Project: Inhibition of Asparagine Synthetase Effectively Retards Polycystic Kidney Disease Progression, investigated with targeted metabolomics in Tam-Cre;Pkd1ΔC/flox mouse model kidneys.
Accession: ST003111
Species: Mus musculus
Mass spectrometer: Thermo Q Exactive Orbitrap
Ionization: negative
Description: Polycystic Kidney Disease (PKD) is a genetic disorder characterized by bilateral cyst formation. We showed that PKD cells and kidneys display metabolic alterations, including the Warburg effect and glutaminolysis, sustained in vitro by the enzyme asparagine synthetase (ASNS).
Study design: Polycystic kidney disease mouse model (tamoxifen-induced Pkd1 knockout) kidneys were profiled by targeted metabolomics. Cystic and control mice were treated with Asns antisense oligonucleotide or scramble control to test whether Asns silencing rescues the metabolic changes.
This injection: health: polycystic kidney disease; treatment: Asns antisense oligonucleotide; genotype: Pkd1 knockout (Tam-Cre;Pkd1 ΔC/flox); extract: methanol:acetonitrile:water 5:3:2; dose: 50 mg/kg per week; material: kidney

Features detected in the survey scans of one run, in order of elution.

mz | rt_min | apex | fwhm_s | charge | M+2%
661.490 | 2.75 | 6.0e4 | 2 | - | -
509.375 | 2.75 | 6.0e4 | 2 | - | -
74.025 | 2.75 | 5.4e4 | 2 | - | -
289.129 | 2.75 | 5.3e4 | 4 | - | -
737.496 | 2.75 | 1.3e5 | 9 | - | -
131.035 | 2.75 | 1.0e5 | 12 | - | -
271.119 | 2.75 | 7.1e4 | 5 | - | -
271.228 | 2.75 | 6.1e4 | 9 | - | -
99.020 | 2.75 | 5.8e4 | 2 | - | -
725.493 | 2.75 | 5.3e4 | 2 | - | -
132.868 | 2.76 | 6.2e5 | 9 | - | -
365.247 | 2.76 | 1.4e5 | 2 | - | -
227.093 | 2.76 | 8.2e4 | 5 | - | -
837.584 | 2.76 | 6.1e4 | 1 | - | -
135.971 | 2.76 | 5.4e4 | 2 | - | -
476.278 | 2.76 | 2.3e5 | 5 | 1 | -
375.277 | 2.76 | 1.1e5 | 5 | - | -
96.009 | 2.76 | 7.0e4 | 10 | - | -
870.620 | 2.76 | 6.4e4 | 17 | - | -
716.523 | 2.76 | 6.2e4 | 2 | - | -
128.933 | 2.76 | 5.2e4 | 9 | - | -
106.041 | 2.77 | 6.2e5 | 1 | - | -
83.025 | 2.77 | 5.4e5 | 2 | - | -
389.296 | 2.77 | 4.6e5 | 6 | 1 | -
827.563 | 2.77 | 1.1e5 | 15 | - | -
838.433 | 2.77 | 5.2e4 | 2 | - | -
136.863 | 2.78 | 1.7e5 | 2 | - | -
659.544 | 2.78 | 1.1e5 | 2 | - | -
73.030 | 2.78 | 5.9e4 | 5 | - | -
69.808 | 2.78 | 5.7e4 | 1 | - | -
611.329 | 2.78 | 5.5e4 | 4 | - | -
753.626 | 2.78 | 3.9e5 | 2 | 1 | 11
375.221 | 2.78 | 2.3e5 | 2 | - | -
411.348 | 2.78 | 1.5e5 | 2 | - | -
559.473 | 2.78 | 1.2e5 | 1 | - | -
315.210 | 2.78 | 1.1e5 | 2 | - | -
585.437 | 2.78 | 9.8e4 | 1 | - | -
325.239 | 2.78 | 8.9e4 | 1 | - | -
119.035 | 2.78 | 8.6e4 | 13 | - | -
301.129 | 2.78 | 6.7e4 | 11 | - | -
67.837 | 2.78 | 6.2e4 | 1 | - | -
201.113 | 2.78 | 5.7e4 | 11 | - | -
67.726 | 2.78 | 1.8e5 | 2 | - | -
441.341 | 2.78 | 1.7e5 | 2 | - | -
65.015 | 2.78 | 1.0e5 | 3 | - | -
361.236 | 2.78 | 7.6e4 | 1 | - | -
521.387 | 2.78 | 7.5e4 | 8 | - | -
445.336 | 2.78 | 7.1e4 | 11 | - | -
277.051 | 2.78 | 5.2e4 | 2 | - | -
835.534 | 2.79 | 2.3e5 | 8 | 1 | -
349.274 | 2.79 | 9.9e4 | 1 | - | -
655.456 | 2.79 | 6.3e4 | 4 | - | -
569.282 | 2.79 | 5.3e4 | 1 | - | -
245.067 | 2.79 | 5.3e4 | 5 | - | -
201.958 | 2.79 | 1.5e5 | 2 | - | -
389.288 | 2.79 | 1.1e5 | 3 | - | -
287.114 | 2.79 | 8.3e4 | 17 | - | -
898.491 | 2.79 | 7.8e4 | 15 | - | -
569.329 | 2.79 | 6.3e4 | 5 | - | -
454.274 | 2.79 | 6.0e4 | 2 | - | -
106.041 | 2.80 | 6.7e5 | 2 | - | -
239.060 | 2.80 | 3.8e5 | 2 | - | -
299.259 | 2.80 | 3.4e5 | 2 | 1 | -
157.051 | 2.80 | 1.9e5 | 16 | - | -
313.078 | 2.80 | 1.7e5 | 1 | - | -
136.863 | 2.80 | 1.6e5 | 1 | - | -
223.028 | 2.80 | 1.5e5 | 1 | - | -
613.395 | 2.80 | 1.1e5 | 4 | - | -
365.343 | 2.80 | 1.0e5 | 6 | - | -
596.526 | 2.80 | 8.7e4 | 12 | - | -
788.545 | 2.80 | 8.6e4 | 14 | - | -
229.072 | 2.80 | 7.9e4 | 6 | - | -
330.292 | 2.80 | 7.8e4 | 8 | - | -
315.145 | 2.80 | 7.6e4 | 5 | - | -
389.274 | 2.80 | 7.6e4 | 3 | - | -
405.304 | 2.80 | 7.1e4 | 4 | - | -
261.985 | 2.80 | 6.8e4 | 3 | - | -
196.028 | 2.80 | 6.1e4 | 15 | - | -
337.205 | 2.80 | 6.0e4 | 2 | - | -
698.513 | 2.80 | 5.8e4 | 2 | - | -
341.197 | 2.80 | 5.5e4 | 12 | - | -
243.160 | 2.80 | 5.3e4 | 4 | - | -
223.118 | 2.80 | 5.2e4 | 6 | - | -
715.610 | 2.80 | 1.4e5 | 2 | - | -
355.264 | 2.80 | 1.3e5 | 2 | - | -
284.268 | 2.80 | 1.3e5 | 2 | - | -
389.335 | 2.80 | 1.2e5 | 12 | - | -
922.491 | 2.80 | 1.1e5 | 11 | - | -
821.534 | 2.80 | 1.0e5 | 4 | - | -
854.592 | 2.80 | 9.4e4 | 9 | - | -
864.449 | 2.80 | 9.4e4 | 7 | - | -
390.330 | 2.80 | 8.5e4 | 2 | - | -
513.365 | 2.80 | 8.5e4 | 2 | - | -
85.171 | 2.80 | 7.8e4 | 24 | - | -
299.150 | 2.80 | 7.4e4 | 8 | - | -
174.049 | 2.80 | 7.0e4 | 6 | - | -
389.346 | 2.80 | 7.0e4 | 11 | - | -
501.398 | 2.80 | 6.3e4 | 5 | - | -
117.933 | 2.80 | 5.9e4 | 2 | - | -
558.402 | 2.80 | 5.8e4 | 3 | - | -
